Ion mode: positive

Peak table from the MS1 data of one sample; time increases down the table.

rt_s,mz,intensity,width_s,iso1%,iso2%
6,107.954,1.3e1,4,-,-
8,139.028,1.1e1,4,-,-
8,163.943,1.0e1,4,-,-
9,135.949,1.2e1,5,-,-
10,258.886,1.6e1,9,-,-
11,236.942,1.3e1,2,-,-
12,142.966,1.6e1,5,-,-
12,111.024,1.4e1,4,-,-
15,158.007,1.1e1,3,-,-
16,142.959,1.1e1,6,-,-
16,115.963,1.0e1,4,-,-
18,118.945,1.6e1,19,-,-
20,142.965,1.1e1,5,-,-
22,186.960,3.2e1,14,-,-
23,111.028,1.2e1,6,-,-
25,241.887,1.7e1,6,-,-
25,107.954,1.3e1,14,-,-
26,258.893,1.5e1,3,-,-
28,118.944,1.8e1,19,-,-
30,241.888,1.6e1,4,-,-
30,182.975,1.1e1,6,-,-
31,159.965,1.2e1,3,-,-
31,112.961,1.3e1,5,-,-
34,135.946,2.3e1,8,-,-
36,143.960,3.1e1,7,-,-
36,143.964,2.8e1,9,-,-
37,159.969,1.2e1,5,-,-
37,107.955,1.1e1,3,-,-
38,163.942,1.1e1,7,-,-
39,128.955,3.7e1,7,-,-
39,186.958,3.1e1,2,-,-
41,146.166,4.3e1,4,-,-
42,755.838,4.1e1,3,-,-
42,870.818,3.2e1,3,-,-
42,156.017,2.2e1,3,-,-
42,170.069,1.4e1,4,-,-
43,555.855,5.1e1,4,-,-
43,556.864,5.0e1,3,-,-
43,496.905,4.9e1,4,-,-
43,483.852,3.7e1,4,-,-
43,105.004,3.7e1,4,-,-
43,529.872,3.7e1,3,-,-
43,675.802,3.6e1,3,-,-
43,115.992,2.9e1,4,-,-
43,241.999,2.8e1,3,-,-
43,784.816,2.6e1,4,-,-
43,203.925,2.6e1,3,-,-
43,684.818,2.4e1,3,-,-
43,512.816,2.2e1,3,-,-
43,814.793,1.9e1,2,-,-
43,110.320,1.8e1,3,-,-
43,733.775,1.5e1,3,-,-
43,469.921,1.3e1,3,-,-
43,285.897,4.5e1,4,-,-
43,785.807,3.1e1,2,-,-
43,116.988,3.1e1,3,-,-
43,498.908,2.7e1,4,-,-
43,869.844,1.7e1,4,-,-
44,557.864,4.6e1,3,-,-
44,129.042,3.8e1,5,-,-
44,133.001,3.4e1,4,-,-
44,130.020,3.2e1,4,-,-
44,263.936,2.7e1,3,-,-
44,302.899,2.2e1,2,-,-
44,153.039,2.1e1,4,-,-
44,898.778,1.4e1,3,-,-
44,762.802,1.3e1,4,-,-
44,123.043,3.7e1,5,-,-
44,265.932,1.7e1,3,-,-
48,1079.447,5.1e1,2,-,-
52,149.065,5.2e1,3,-,-
52,397.862,2.0e1,3,-,-
52,252.976,4.7e1,4,-,-
52,158.919,1.3e1,3,-,-
53,203.053,4.9e1,4,-,-
53,118.086,2.8e1,3,-,-
53,249.042,4.3e1,3,-,-
54,166.919,2.6e1,3,-,-
54,483.696,1.6e1,3,-,-
55,111.045,3.7e1,3,-,-
56,462.179,4.7e1,3,-,-
56,382.485,5.1e1,4,-,-
56,448.169,4.9e1,3,-,-
56,115.040,3.1e1,3,-,-
56,133.060,2.5e1,5,-,-
57,112.051,4.1e1,3,-,-
57,836.127,4.0e1,5,-,-
57,106.051,2.0e1,6,-,-
57,337.089,4.4e1,4,-,-
57,322.086,4.4e1,3,-,-
57,645.168,3.4e1,3,-,-
57,354.105,3.3e1,3,-,-
58,776.117,5.0e1,4,-,-
58,553.060,4.7e1,3,-,-
58,805.181,4.4e1,4,-,-
58,134.042,4.0e1,4,-,-
58,455.018,4.3e1,4,-,-
58,843.147,4.2e1,5,-,-
58,495.016,3.5e1,5,-,-
58,499.112,3.4e1,4,-,-
58,799.141,3.1e1,5,-,-
58,912.038,2.2e1,6,-,-
59,210.942,4.8e1,4,-,-
59,652.927,2.6e1,4,-,-
59,285.917,1.5e1,3,-,-
59,465.047,1.1e1,4,-,-
59,128.953,1.0e1,4,-,-
60,174.889,3.1e1,7,-,-
60,212.848,2.6e1,5,-,-
60,134.049,2.4e1,3,-,-
60,141.962,1.8e1,5,-,-
60,613.166,1.5e1,3,-,-
60,502.022,1.3e1,4,-,-
60,261.050,3.7e1,3,-,-
60,797.143,3.4e1,3,-,-
60,554.961,2.3e1,8,-,-
60,591.018,1.9e1,6,-,-
61,174.894,3.6e1,5,-,-
61,497.015,1.7e1,4,-,-
61,486.041,1.5e1,3,-,-
61,219.028,1.6e1,9,-,-
62,397.049,2.7e1,3,-,-
62,264.024,2.5e1,5,-,-
62,383.932,1.3e1,4,-,-
62,334.965,1.0e1,3,-,-
63,113.967,2.1e1,7,-,-
63,116.073,1.4e1,4,-,-
64,495.023,2.9e1,10,-,-
64,501.023,1.9e1,4,-,-
64,494.013,1.8e1,3,-,-
64,314.977,1.2e1,7,-,-
64,133.065,1.0e1,7,-,-
64,306.003,2.2e1,6,-,-
65,433.012,2.0e1,4,-,-
66,134.046,1.9e1,8,-,-
66,175.120,1.4e1,4,-,-
66,143.959,1.0e1,5,-,-
67,315.928,1.8e1,3,-,-
68,157.017,3.4e1,7,-,-
68,305.136,1.0e1,4,-,-
68,205.954,3.4e1,9,-,-
68,139.035,1.8e1,8,-,-
68,368.007,1.6e1,6,-,-
68,189.040,1.4e1,10,-,-
69,322.974,3.5e1,5,-,-
69,321.964,3.4e1,3,-,-
69,334.973,1.8e1,4,-,-
69,280.949,1.8e1,7,-,-
69,159.950,1.0e1,11,-,-
71,227.017,3.6e1,4,-,-
71,113.963,2.1e1,10,-,-
71,244.993,1.7e1,6,-,-
71,286.926,1.1e1,4,-,-
71,169.014,3.5e1,7,-,-
71,113.968,1.9e1,6,-,-
72,308.088,1.1e1,3,-,-
72,276.123,3.8e1,4,-,-
72,325.048,2.6e1,5,-,-
73,141.962,3.7e1,4,-,-
73,143.036,2.2e1,8,-,-
74,141.018,1.1e1,2,-,-
74,138.054,1.0e1,4,-,-
75,141.960,4.3e1,11,-,-
76,396.037,2.4e1,4,-,-
76,130.969,2.2e1,7,-,-
76,113.021,1.0e1,5,-,-
76,242.994,3.3e1,6,-,-
76,514.123,1.9e1,3,-,-
76,143.039,1.7e1,4,-,-
77,174.078,1.4e1,2,-,-
77,275.995,3.1e1,12,-,-
78,152.059,3.1e1,4,-,-
79,115.041,2.3e1,7,-,-
79,259.962,1.6e1,5,-,-
79,143.035,1.3e1,6,-,-
79,136.063,5.0e1,3,-,-
79,130.090,2.9e1,4,-,-
80,130.052,2.9e1,12,-,-
80,169.014,2.1e1,5,-,-
80,129.020,1.5e1,5,-,-
80,161.095,4.2e1,3,-,-
81,364.066,4.0e1,5,-,-
81,124.041,2.6e1,4,-,-
81,338.106,1.2e1,5,-,-
81,158.966,3.4e1,15,-,-
81,113.965,3.2e1,8,-,-
81,189.043,1.9e1,3,-,-
81,143.960,1.7e1,7,-,-
82,130.965,2.5e1,4,-,-
83,231.009,1.7e1,3,-,-
84,261.057,3.0e1,10,-,-
84,307.031,1.0e1,3,-,-
85,246.987,1.9e1,5,-,-
85,417.951,1.0e1,4,-,-
85,382.080,1.0e1,3,-,-
86,407.997,2.6e1,6,-,-
86,269.973,2.0e1,6,-,-
86,147.076,1.2e1,7,-,-
86,305.993,1.0e1,4,-,-
86,104.055,3.1e1,6,-,-
